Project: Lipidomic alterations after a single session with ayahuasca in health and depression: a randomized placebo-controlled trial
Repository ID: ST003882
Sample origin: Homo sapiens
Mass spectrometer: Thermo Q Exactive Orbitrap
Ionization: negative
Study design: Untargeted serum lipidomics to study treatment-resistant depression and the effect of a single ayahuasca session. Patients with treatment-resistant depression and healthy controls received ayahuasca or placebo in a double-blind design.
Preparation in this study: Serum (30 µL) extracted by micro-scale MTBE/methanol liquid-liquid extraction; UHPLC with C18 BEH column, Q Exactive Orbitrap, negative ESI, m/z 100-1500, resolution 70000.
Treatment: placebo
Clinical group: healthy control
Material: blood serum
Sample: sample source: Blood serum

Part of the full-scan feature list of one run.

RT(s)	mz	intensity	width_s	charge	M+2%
816	531.317	1.9e5	12	-	-
816	475.291	1.3e5	5	-	-
816	392.156	1.3e5	6	-	-
817	547.312	1.5e5	6	-	-
817	353.137	1.5e5	8	-	-
817	343.140	1.3e5	11	-	-
817	477.271	1.1e5	11	-	-
818	473.276	2.4e5	17	-	-
818	125.900	2.2e5	4	-	-
818	131.071	2.2e5	21	-	-
818	417.249	2.0e5	15	-	-
818	243.160	1.9e5	12	-	-
818	275.150	1.8e5	15	-	-
818	429.249	1.6e5	10	-	-
818	506.224	1.5e5	6	-	-
818	399.239	1.3e5	7	-	-
818	630.958	1.3e5	7	-	-
818	538.286	1.3e5	7	-	-
818	482.225	1.2e5	4	-	-
818	763.013	1.1e5	8	-	-
818	475.255	2.1e5	18	-	-
818	449.098	2.0e5	10	-	-
818	494.225	1.6e5	8	-	-
818	578.318	1.5e5	7	-	-
818	285.134	1.4e5	10	-	-
818	447.260	1.3e5	6	-	-
818	216.966	1.2e5	9	-	-
818	212.129	1.2e5	18	-	-
818	411.179	1.1e5	7	-	-
819	122.033	1.6e5	12	-	-
820	141.011	3.2e5	11	-	-
820	141.023	3.1e5	16	-	-
820	209.969	2.0e5	13	-	-
820	139.007	1.8e5	10	-	-
820	457.244	1.5e5	8	-	-
820	153.092	9.5e4	6	-	-
820	319.176	9.5e4	4	-	-
820	199.053	8.7e4	5	-	-
821	125.900	2.4e5	3	-	-
821	422.935	1.3e5	7	-	-
821	405.213	1.1e5	7	-	-
821	136.863	2.8e5	14	-	-
821	473.239	1.8e5	13	-	-
821	204.993	1.8e5	16	-	-
821	636.975	1.5e5	8	-	-
821	627.018	1.4e5	5	-	-
821	313.130	9.8e4	7	-	-
822	216.919	3.4e5	8	-	-
823	345.228	1.3e5	9	-	-
823	434.933	8.6e4	7	-	-
823	174.002	2.4e5	7	-	-
823	140.972	1.5e5	8	-	-
823	127.897	1.4e5	9	-	-
823	209.004	1.1e5	10	-	-
823	216.971	7.7e4	6	-	-
823	188.010	7.5e4	6	-	-
823	287.186	7.3e4	4	-	-
824	141.011	3.6e5	12	-	-
824	247.014	2.1e5	9	-	-
824	171.028	1.5e5	10	-	-
824	211.098	9.1e4	16	-	-
825	434.920	3.3e5	6	-	-
825	125.900	2.4e5	10	-	-
825	282.948	1.4e5	7	-	-
825	158.090	8.9e4	5	-	-
825	128.005	7.4e4	4	-	-
826	217.017	2.6e5	5	-	-
826	516.923	1.8e5	6	-	-
826	197.963	1.7e5	7	-	-
826	141.025	1.2e5	8	-	-
826	227.092	1.0e5	4	-	-
826	260.954	9.5e4	4	-	-
826	314.876	9.1e4	7	-	-
826	257.176	7.5e4	10	-	-
826	352.917	3.7e5	4	-	-
826	358.935	3.3e5	5	-	-
826	216.909	1.1e5	4	-	-
826	347.065	7.8e4	7	-	-
827	178.963	3.1e5	7	-	-
827	117.019	2.7e5	7	-	-
827	178.951	1.9e5	6	-	-
827	147.963	1.5e5	14	-	-
827	674.913	8.3e4	4	-	-
829	369.301	8.4e4	10	-	-
829	225.796	8.4e4	4	-	-
829	143.035	7.8e4	8	-	-
829	140.973	7.4e4	4	-	-
829	449.098	1.1e5	13	-	-
829	227.053	8.8e4	3	-	-
829	197.020	7.4e4	7	-	-
830	167.877	8.5e4	4	-	-
830	229.181	6.9e4	4	-	-
832	165.056	1.1e5	7	-	-
832	128.035	9.9e4	6	-	-
832	169.051	8.0e4	9	-	-
832	347.171	6.8e4	4	-	-
834	390.914	8.3e4	7	-	-
834	341.270	7.4e4	5	-	-
835	408.870	6.6e4	5	-	-
837	167.878	7.0e4	4	-	-
